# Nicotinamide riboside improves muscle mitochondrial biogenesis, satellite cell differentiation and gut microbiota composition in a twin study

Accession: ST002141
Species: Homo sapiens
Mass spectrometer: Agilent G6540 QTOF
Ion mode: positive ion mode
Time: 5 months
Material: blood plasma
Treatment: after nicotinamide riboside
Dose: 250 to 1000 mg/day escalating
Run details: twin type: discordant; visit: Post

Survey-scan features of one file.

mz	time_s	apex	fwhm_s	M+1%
350.329	526	6.9e2	12	-
239.150	526	5.7e2	15	-
143.118	526	5.5e2	18	-
274.275	526	4.0e2	6	-
427.891	527	3.9e2	5	-
325.202	527	3.9e2	7	-
386.864	527	4.7e2	6	-
166.122	527	4.3e2	4	-
374.365	527	4.1e2	7	-
212.146	528	7.2e2	10	-
662.500	528	4.9e2	23	-
787.604	528	4.5e2	11	-
245.913	528	4.1e2	5	-
394.162	529	4.7e2	9	-
794.650	529	3.7e2	6	-
158.152	529	7.6e2	7	-
152.946	529	5.2e2	6	-
316.321	529	5.1e2	30	-
137.068	529	4.4e2	6	-
416.213	530	4.5e2	8	-
183.988	530	4.3e2	7	-
145.077	530	4.2e2	3	-
126.990	530	3.9e2	4	-
208.135	531	7.7e2	7	-
781.634	531	6.2e2	6	-
226.181	531	3.8e2	2	-
571.457	531	3.4e2	6	-
314.343	532	4.7e2	10	-
428.376	532	3.7e2	6	-
295.214	532	3.6e2	6	-
380.334	532	4.1e2	9	-
161.184	532	3.9e2	9	-
122.055	533	4.5e2	29	-
417.852	533	3.9e2	6	-
289.290	533	3.9e2	7	-
469.391	533	3.5e2	9	-
344.875	533	5.2e2	24	-
279.161	533	4.6e2	7	-
311.314	533	4.1e2	16	-
256.263	534	6.8e2	16	-
322.285	534	5.0e2	9	-
336.324	534	5.0e2	18	-
428.340	534	4.9e2	5	-
385.900	534	4.3e2	26	-
239.081	534	4.2e2	4	-
79.989	535	4.3e2	9	-
188.918	535	3.7e2	17	-
565.565	535	7.2e2	15	-
364.337	535	6.2e2	4	-
284.333	535	6.2e2	6	-
395.356	535	5.9e2	6	-
380.339	535	5.7e2	17	-
214.253	535	4.8e2	19	-
237.169	536	4.4e2	7	-
256.176	536	4.2e2	4	-
64.927	536	4.0e2	4	-
448.835	536	7.4e2	7	-
203.062	536	6.8e2	14	-
309.223	536	4.9e2	25	-
226.157	536	4.6e2	8	-
115.085	536	3.5e2	10	-
180.989	536	3.3e2	6	-
344.228	537	3.7e2	10	-
135.066	537	3.3e2	7	-
276.196	538	7.0e2	10	-
128.082	538	3.8e2	12	-
391.851	538	3.4e2	7	-
325.202	538	3.4e2	5	-
245.916	538	5.2e2	16	-
109.076	539	7.6e2	13	-
352.313	539	5.0e2	5	-
483.408	540	4.1e2	18	-
401.877	541	5.9e2	10	-
195.148	541	4.8e2	10	-
448.832	541	4.6e2	18	-
214.180	541	4.4e2	5	-
103.050	541	4.3e2	20	-
374.360	541	3.9e2	4	-
380.930	541	3.8e2	16	-
244.192	542	6.2e2	11	-
284.331	542	5.7e2	19	-
408.367	543	6.7e2	7	-
111.055	543	3.7e2	2	-
226.160	543	6.1e2	2	-
243.287	543	4.9e2	12	-
181.170	543	3.8e2	6	-
178.123	544	7.2e2	6	-
443.861	544	4.0e2	10	-
310.308	544	6.1e2	5	-
152.948	544	3.8e2	12	-
148.112	545	5.4e2	6	-
287.888	545	4.7e2	5	-
300.289	545	4.3e2	4	-
427.892	545	4.3e2	9	-
188.918	545	4.1e2	15	-
402.360	545	4.1e2	9	-
226.183	545	4.1e2	8	-
225.132	546	7.1e2	41	-
422.327	546	4.2e2	6	-
237.231	546	7.6e2	9	-
